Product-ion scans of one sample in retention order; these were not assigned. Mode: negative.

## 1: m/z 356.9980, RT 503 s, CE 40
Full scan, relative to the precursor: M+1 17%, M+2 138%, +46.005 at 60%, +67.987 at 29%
strong (>30%): 218.9087
medium (5-30%): 336.9901 288.9877 296.9902 171.0733

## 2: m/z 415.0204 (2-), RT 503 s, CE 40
strong (>30%): 218.7281 218.7014
medium (5-30%): 374.9919 99.3251 303.4441 394.9981 185.0758 539.5368 498.6422 113.2509

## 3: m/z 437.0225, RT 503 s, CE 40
strong (>30%): 269.2120 59.0126 239.2012
medium (5-30%): 78.9577 167.0106 110.9840 240.2048 185.0212 164.9264 376.9853

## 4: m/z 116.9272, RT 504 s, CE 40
strong (>30%): 116.9277
medium (5-30%): 99.9246
weak (<5%): 100.9247

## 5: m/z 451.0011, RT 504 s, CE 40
strong (>30%): 253.2171
medium (5-30%): 254.2203
weak (<5%): 78.9579

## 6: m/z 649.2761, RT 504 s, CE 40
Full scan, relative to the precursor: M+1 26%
strong (>30%): 78.9577 152.9946 171.0055 649.2749
medium (5-30%): 57.0607 417.4063 513.7886 610.4008 450.9604 78.0097

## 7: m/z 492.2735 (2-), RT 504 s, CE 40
strong (>30%): 227.2013 424.2468
medium (5-30%): 196.0372 78.9578

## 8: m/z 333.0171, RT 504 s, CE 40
strong (>30%): 265.1482 96.9588 112.9842
medium (5-30%): 312.9929 292.9851 209.0017 91.8822 168.1399 89.9814

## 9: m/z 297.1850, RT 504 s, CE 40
strong (>30%): 183.0115 297.1868 160.9750 276.9893
medium (5-30%): 256.9851 132.9797 184.0177 281.1551 228.9888 184.1117

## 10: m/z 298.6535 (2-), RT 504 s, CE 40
strong (>30%): 218.2787 152.9952
medium (5-30%): 278.9868 79.9563 267.2326 259.0008 238.9938 98.9546 198.8123 388.7822

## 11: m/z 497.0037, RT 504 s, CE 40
strong (>30%): 152.9944 227.2011 78.9579
medium (5-30%): 218.2424 224.8622 224.8406 456.7501 184.8888 277.1278 281.0417

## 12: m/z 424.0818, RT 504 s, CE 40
strong (>30%): 227.2015
medium (5-30%): 78.9578 196.0372
weak (<5%): 140.0106

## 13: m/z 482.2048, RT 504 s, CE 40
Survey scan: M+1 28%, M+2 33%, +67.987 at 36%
strong (>30%): 227.2010 424.2458 482.2033
medium (5-30%): 78.9579 152.9947 228.2046 196.0375 425.2450
weak (<5%): 203.0473 62.0273

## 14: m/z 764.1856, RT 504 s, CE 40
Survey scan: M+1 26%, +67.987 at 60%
strong (>30%): 227.2013 217.8186 112.9844 492.2306 424.2480
medium (5-30%): 217.8440 78.9578 92.0619 196.0376 323.6651

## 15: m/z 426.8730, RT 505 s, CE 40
strong (>30%): 229.2074 227.2012 228.2045
medium (5-30%): 78.9578 218.8461 198.0418 80.9621 140.0102 196.0376
weak (<5%): 230.2093

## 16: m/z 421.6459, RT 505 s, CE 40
strong (>30%): 253.2171 152.9944 225.1848 78.9577
medium (5-30%): 218.8648 218.8261 115.9189 196.0373 185.0238

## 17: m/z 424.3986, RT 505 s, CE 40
strong (>30%): 227.2016
medium (5-30%): 78.9578 196.0373
weak (<5%): 228.2047 140.0107

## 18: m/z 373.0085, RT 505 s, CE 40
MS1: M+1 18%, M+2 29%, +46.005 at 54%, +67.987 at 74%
strong (>30%): 218.2285
medium (5-30%): 248.9962 292.9855 264.9892 352.9900 146.9600 304.9172 228.9878 174.9566 89.0855

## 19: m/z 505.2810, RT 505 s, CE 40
strong (>30%): 218.2271 253.2169 267.2333 224.8497 152.9956 78.9576 227.2014 218.1819 283.1133 164.9274

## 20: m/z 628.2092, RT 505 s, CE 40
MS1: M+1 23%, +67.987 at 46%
strong (>30%): 227.2012 424.2468
medium (5-30%): 492.2332 112.9843 78.9579 196.0371
weak (<5%): 140.0107

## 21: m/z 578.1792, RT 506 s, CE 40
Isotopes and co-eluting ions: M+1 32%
strong (>30%): 115.9194 130.9431 217.9933
medium (5-30%): 100.9321 152.9943 78.9580 217.9676 279.9694
weak (<5%): 499.4159 65.9215

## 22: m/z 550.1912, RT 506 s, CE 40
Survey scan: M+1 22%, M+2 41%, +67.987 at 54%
strong (>30%): 227.2007 78.9577 482.2035 152.9948 217.9744
medium (5-30%): 550.1888 424.2489 102.9556 253.2157 224.8460

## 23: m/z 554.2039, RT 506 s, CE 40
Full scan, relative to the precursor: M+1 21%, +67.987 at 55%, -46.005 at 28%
strong (>30%): 78.9578 508.1991 152.9952 164.9262 298.0011 196.0376 347.1313
medium (5-30%): 267.2329 227.2002 381.2054

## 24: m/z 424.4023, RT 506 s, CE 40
strong (>30%): 227.2015
medium (5-30%): 78.9578 196.0373 228.2047
weak (<5%): 140.0107

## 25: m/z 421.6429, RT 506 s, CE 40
strong (>30%): 253.2168 152.9947 78.9578 225.1838
medium (5-30%): 253.2448 254.2218 110.9685 141.9926 374.7619 123.0651

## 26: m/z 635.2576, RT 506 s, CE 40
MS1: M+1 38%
strong (>30%): 78.9578 152.9944 171.0051 635.2565
medium (5-30%): 407.2195 224.8673 224.8456 96.9683 419.3935 458.4410

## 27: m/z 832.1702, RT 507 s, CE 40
strong (>30%): 227.2010 112.9843 492.2354
medium (5-30%): 424.2439 248.9595 224.8480 78.9575 793.4742 224.8702 111.9880

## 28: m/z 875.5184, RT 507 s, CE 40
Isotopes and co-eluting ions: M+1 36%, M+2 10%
strong (>30%): 253.2170 227.2011 450.2624 424.2466
medium (5-30%): 78.9578 217.9852 196.0375
weak (<5%): 140.0106

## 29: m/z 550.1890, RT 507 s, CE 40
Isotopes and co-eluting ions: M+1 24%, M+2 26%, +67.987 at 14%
strong (>30%): 78.9577 550.1875 152.9946 227.2010 482.2048 253.2165
medium (5-30%): 196.8939 179.8912 115.9192 141.9591

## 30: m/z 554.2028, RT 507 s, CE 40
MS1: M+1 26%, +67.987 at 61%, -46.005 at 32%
strong (>30%): 78.9577 508.1986 218.8050 196.0373 298.0015 164.9259 152.9946
medium (5-30%): 347.1282 267.2340 227.2012

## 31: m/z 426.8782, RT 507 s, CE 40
strong (>30%): 229.2073 227.2012 228.2046
medium (5-30%): 78.9578 196.0372 140.0108 198.0419 80.9619 230.2100
weak (<5%): 197.0401

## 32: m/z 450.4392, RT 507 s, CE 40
strong (>30%): 253.2174
medium (5-30%): 254.2204
weak (<5%): 78.9578

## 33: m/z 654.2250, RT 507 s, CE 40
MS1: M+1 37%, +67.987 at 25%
strong (>30%): 253.2167 450.2621
medium (5-30%): 518.2488 112.9844 224.8543 253.2443 78.9579 632.0315 272.2295
weak (<5%): 196.0388

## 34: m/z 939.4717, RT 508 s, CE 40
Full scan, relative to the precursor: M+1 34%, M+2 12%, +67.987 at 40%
strong (>30%): 227.2011 424.2467
medium (5-30%): 78.9577 196.0374 871.4823 217.8682 492.2336 140.0103
weak (<5%): 228.2046

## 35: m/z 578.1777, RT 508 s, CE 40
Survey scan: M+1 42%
strong (>30%): 115.9195 130.9429
medium (5-30%): 100.9324 217.8627 217.8245 78.9580 152.9947
weak (<5%): 524.3544 279.9677 217.9046

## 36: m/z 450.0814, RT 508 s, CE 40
strong (>30%): 253.2173

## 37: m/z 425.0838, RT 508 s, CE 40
strong (>30%): 227.2014 228.2046
medium (5-30%): 78.9578 196.0372 140.0106

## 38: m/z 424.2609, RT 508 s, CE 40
strong (>30%): 227.2013
medium (5-30%): 78.9578 196.0372
weak (<5%): 140.0106

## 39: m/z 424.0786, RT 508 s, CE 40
strong (>30%): 227.2013
medium (5-30%): 78.9578 196.0372
weak (<5%): 140.0106

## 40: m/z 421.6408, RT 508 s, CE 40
strong (>30%): 253.2168 152.9945 78.9578
medium (5-30%): 218.8430 225.1855 227.2016 218.8076 340.9846 254.2187 400.9935

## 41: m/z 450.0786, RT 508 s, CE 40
strong (>30%): 253.2179
weak (<5%): 78.9578

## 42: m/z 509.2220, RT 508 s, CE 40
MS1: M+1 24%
strong (>30%): 227.2011 78.9578 509.2217 152.9945 61.9870 424.2477 218.1976
medium (5-30%): 218.8269 254.2214 218.8053

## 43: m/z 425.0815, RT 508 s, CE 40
strong (>30%): 227.2014 228.2046
medium (5-30%): 78.9578 196.0372
weak (<5%): 140.0106

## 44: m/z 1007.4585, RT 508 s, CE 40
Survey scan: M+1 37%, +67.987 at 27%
strong (>30%): 227.2010 424.2466
medium (5-30%): 492.2332 78.9578 196.0377 871.4929 218.8174 140.0106 218.8374
weak (<5%): 152.9945

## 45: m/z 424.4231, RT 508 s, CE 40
strong (>30%): 227.2014
medium (5-30%): 78.9578 196.0372 228.2048
weak (<5%): 140.0105

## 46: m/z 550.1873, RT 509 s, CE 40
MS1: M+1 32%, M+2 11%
strong (>30%): 78.9578 152.9947 550.1874 253.2170 196.8943 179.8913
medium (5-30%): 178.8834 99.9244 115.9197 141.9591

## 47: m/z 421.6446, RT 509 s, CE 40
strong (>30%): 253.2168 152.9946 78.9577
medium (5-30%): 225.1857 110.9842 254.2232 108.8549 158.8956

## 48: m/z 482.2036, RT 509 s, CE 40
strong (>30%): 152.9948 227.2011 78.9578 381.2042
medium (5-30%): 424.2462 482.2032 196.0376
weak (<5%): 96.9685

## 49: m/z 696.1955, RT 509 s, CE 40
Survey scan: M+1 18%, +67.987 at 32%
strong (>30%): 227.2011 492.2354 424.2476 112.9844
medium (5-30%): 196.0370 78.9578 227.2251 380.4193
weak (<5%): 89.1007 70.0247

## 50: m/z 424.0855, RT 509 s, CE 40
strong (>30%): 227.2014
medium (5-30%): 78.9578 196.0373
weak (<5%): 140.0107

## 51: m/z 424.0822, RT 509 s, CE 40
strong (>30%): 227.2014
medium (5-30%): 78.9578 196.0373
weak (<5%): 140.0106 228.2044

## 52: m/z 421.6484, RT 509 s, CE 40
strong (>30%): 253.2170 152.9946 218.1996 225.1843 78.9578
medium (5-30%): 218.2253 159.0396

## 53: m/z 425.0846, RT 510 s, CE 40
strong (>30%): 227.2014 228.2046
medium (5-30%): 78.9578 196.0373 140.0106

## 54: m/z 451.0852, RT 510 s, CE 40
strong (>30%): 253.2174 254.2206
medium (5-30%): 78.9578
weak (<5%): 214.0477

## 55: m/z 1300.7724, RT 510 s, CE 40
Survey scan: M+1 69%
strong (>30%): 424.2465 227.2007 253.2174 450.2628
medium (5-30%): 1101.4066 189.0222 924.3904 822.9365 97.9189 133.1581

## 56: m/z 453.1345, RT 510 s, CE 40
strong (>30%): 254.2204 255.2233 256.2260 112.9843 253.2170
medium (5-30%): 248.9599 225.1855 78.9578 180.9717
weak (<5%): 228.2040

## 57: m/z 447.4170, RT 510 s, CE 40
strong (>30%): 174.9548 218.8027 146.9598 242.9424
medium (5-30%): 265.7983 78.9578 412.8033 129.8765

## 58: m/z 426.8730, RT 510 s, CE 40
strong (>30%): 229.2072 227.2011 228.2045
medium (5-30%): 78.9578 196.0373 198.0415 140.0104 218.8499 230.2103
weak (<5%): 197.0410

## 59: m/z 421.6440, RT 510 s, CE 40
strong (>30%): 253.2172 152.9947 78.9579 225.1855
medium (5-30%): 254.2197 346.8094

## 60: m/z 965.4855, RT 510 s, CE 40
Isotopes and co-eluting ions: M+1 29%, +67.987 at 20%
strong (>30%): 253.2169 227.2011 450.2616 424.2462
medium (5-30%): 78.9577 897.4987 196.0368 218.8186 518.2517 140.0110

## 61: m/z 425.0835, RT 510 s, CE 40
strong (>30%): 227.2013 228.2046
medium (5-30%): 78.9578 196.0371 140.0107

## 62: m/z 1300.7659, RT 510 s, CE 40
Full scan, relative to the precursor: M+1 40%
strong (>30%): 227.2008 424.2462 253.2172 450.2630
medium (5-30%): 1101.4957 705.9461 260.2032 296.0109

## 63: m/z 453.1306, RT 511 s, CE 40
strong (>30%): 254.2203 255.2232 256.2260 112.9844 253.2170
medium (5-30%): 248.9599 180.9717 225.1854 78.9576

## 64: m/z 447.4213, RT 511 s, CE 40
strong (>30%): 174.9552 218.8037 146.9601 242.9432
medium (5-30%): 78.9582 411.3731 393.8651 390.8775 219.8732 172.8078

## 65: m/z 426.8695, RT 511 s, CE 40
strong (>30%): 229.2072 227.2011 228.2044
medium (5-30%): 78.9578 196.0372 198.0418 197.0407 230.2097 80.9620 218.0701

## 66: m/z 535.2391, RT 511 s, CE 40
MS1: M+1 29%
strong (>30%): 253.2170 61.9871 535.2362
medium (5-30%): 450.2639 78.9579 253.2447 196.0375 238.1001 231.9651

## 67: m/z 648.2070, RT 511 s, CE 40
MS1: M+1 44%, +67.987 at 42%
strong (>30%): 78.9579 534.2164 196.0378 164.9257 373.1451
medium (5-30%): 146.9599 298.0025 325.9937 578.8124 383.1738

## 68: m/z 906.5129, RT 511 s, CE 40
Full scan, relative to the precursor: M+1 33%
strong (>30%): 227.2012 455.2412
medium (5-30%): 152.9951 691.8755 84.1012
weak (<5%): 78.8980 78.9583

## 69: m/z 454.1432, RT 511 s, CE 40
strong (>30%): 227.2014
medium (5-30%): 152.9947
weak (<5%): 78.9578 227.0321

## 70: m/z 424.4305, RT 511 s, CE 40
strong (>30%): 227.2013
medium (5-30%): 78.9578 196.0372 228.2048
weak (<5%): 140.0107

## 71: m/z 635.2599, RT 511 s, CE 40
strong (>30%): 78.9578 152.9948 171.0054 635.2652
medium (5-30%): 407.2200 253.2158 96.9680 450.3929 168.9258

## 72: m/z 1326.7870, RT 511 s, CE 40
strong (>30%): 450.2636 253.2175 227.2007 424.2466
medium (5-30%): 1170.9836 283.3017 959.3914 516.1718 175.9326

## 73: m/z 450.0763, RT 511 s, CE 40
strong (>30%): 253.2172
weak (<5%): 254.2205

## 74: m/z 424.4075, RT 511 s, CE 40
strong (>30%): 227.2013
medium (5-30%): 78.9578 196.0372 228.2051
weak (<5%): 140.0106

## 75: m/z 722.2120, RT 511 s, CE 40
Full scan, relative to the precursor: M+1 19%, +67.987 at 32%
strong (>30%): 253.2168 518.2491 450.2623 112.9842
weak (<5%): 78.9575 214.0474 505.9447 335.1988 196.0376 211.0853

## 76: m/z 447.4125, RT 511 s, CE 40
strong (>30%): 174.9551 146.9599 242.9428
medium (5-30%): 81.9488

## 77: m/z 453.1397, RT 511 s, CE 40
strong (>30%): 254.2204 112.9843 255.2233 256.2258 253.2170
medium (5-30%): 248.9601 78.9578 180.9720 225.1860 218.8354

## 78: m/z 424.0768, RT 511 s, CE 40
strong (>30%): 227.2013
medium (5-30%): 78.9578 196.0372
weak (<5%): 140.0107

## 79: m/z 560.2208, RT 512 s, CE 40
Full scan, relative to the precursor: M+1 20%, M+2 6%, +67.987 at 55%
strong (>30%): 227.2011 424.2467
medium (5-30%): 492.2323 78.9578 196.0367 217.9436 217.9033 140.0106
weak (<5%): 112.9844 227.1750

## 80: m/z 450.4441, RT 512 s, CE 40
strong (>30%): 253.2173
medium (5-30%): 254.2204
weak (<5%): 78.9578

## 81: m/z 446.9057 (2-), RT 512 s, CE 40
strong (>30%): 174.9551 218.5755 242.9428 146.9601
medium (5-30%): 218.5513 310.9307 78.9580 218.6295 303.4474 292.7547

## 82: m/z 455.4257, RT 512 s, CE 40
strong (>30%): 227.2017
medium (5-30%): 152.9948 78.9578
weak (<5%): 228.2048 227.0324

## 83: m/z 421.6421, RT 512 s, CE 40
strong (>30%): 253.2169 217.8023 152.9949 78.9576
medium (5-30%): 225.1852 217.8280 96.9681 254.2204 340.9877 51.0663

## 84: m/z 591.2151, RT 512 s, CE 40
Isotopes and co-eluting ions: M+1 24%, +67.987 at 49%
strong (>30%): 227.2009 218.1908 455.2419
medium (5-30%): 152.9946 116.9274 78.9579 293.6966 117.9272

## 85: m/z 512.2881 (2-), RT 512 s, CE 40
strong (>30%): 267.2323 217.7532 152.9939 512.2901
medium (5-30%): 78.9576 217.7788 253.2165 227.2012 303.4683 104.9526

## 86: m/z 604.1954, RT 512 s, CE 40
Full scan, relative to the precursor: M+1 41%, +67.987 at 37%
strong (>30%): 115.9194 130.9430 100.9323
medium (5-30%): 217.7762 78.9577 152.9949 224.8508 279.9674 253.2155 224.8728

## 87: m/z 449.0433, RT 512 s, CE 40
strong (>30%): 253.2177
weak (<5%): 78.9578

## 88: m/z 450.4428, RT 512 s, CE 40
strong (>30%): 253.2173
weak (<5%): 254.2200 78.9578

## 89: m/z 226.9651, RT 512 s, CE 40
strong (>30%): 158.9774 130.9825
medium (5-30%): 114.9873 102.9873 142.9912 178.9908 206.9869 162.9973 70.9975 92.9943

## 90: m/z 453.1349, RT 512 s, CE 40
strong (>30%): 112.9843 254.2205 255.2232 248.9598 256.2265
medium (5-30%): 253.2168 180.9718 225.1848 78.9577
weak (<5%): 316.9488

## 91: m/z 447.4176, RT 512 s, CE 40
strong (>30%): 174.9551 146.9600 242.9426
medium (5-30%): 218.0344 218.0068 310.9330
weak (<5%): 426.9861

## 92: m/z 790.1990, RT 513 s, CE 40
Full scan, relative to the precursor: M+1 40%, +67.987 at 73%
strong (>30%): 253.2171 112.9846 518.2525 450.2642
medium (5-30%): 78.9576 742.5857 627.7678

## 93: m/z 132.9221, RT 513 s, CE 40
strong (>30%): 115.9195
medium (5-30%): 132.9222 116.9194 117.9175 100.9322

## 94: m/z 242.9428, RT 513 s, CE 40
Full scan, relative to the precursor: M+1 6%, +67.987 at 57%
strong (>30%): 174.9552 146.9600
medium (5-30%): 118.9649
weak (<5%): 160.9761

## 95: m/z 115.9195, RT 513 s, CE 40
strong (>30%): 115.9196 99.9245
weak (<5%): 100.9245

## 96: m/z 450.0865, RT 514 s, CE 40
strong (>30%): 253.2171
weak (<5%): 78.9577

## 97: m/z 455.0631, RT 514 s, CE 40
strong (>30%): 227.2012
medium (5-30%): 152.9947
weak (<5%): 78.9577

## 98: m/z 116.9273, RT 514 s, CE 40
strong (>30%): 116.9276
medium (5-30%): 99.9245
weak (<5%): 100.9247

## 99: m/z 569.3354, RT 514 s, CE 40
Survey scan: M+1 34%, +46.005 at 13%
strong (>30%): 253.2169
medium (5-30%): 152.9948 78.9579
weak (<5%): 254.2201 364.9885

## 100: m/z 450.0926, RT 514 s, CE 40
strong (>30%): 253.2172
weak (<5%): 78.9578

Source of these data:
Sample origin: Edwardsiella tarda
MS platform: Agilent 6470A
Treatment: exogenous L-arginine
Strain: ATCC 15947
Time: 5 h
Material: Bacterial cells
Medium: M9 minimal medium
This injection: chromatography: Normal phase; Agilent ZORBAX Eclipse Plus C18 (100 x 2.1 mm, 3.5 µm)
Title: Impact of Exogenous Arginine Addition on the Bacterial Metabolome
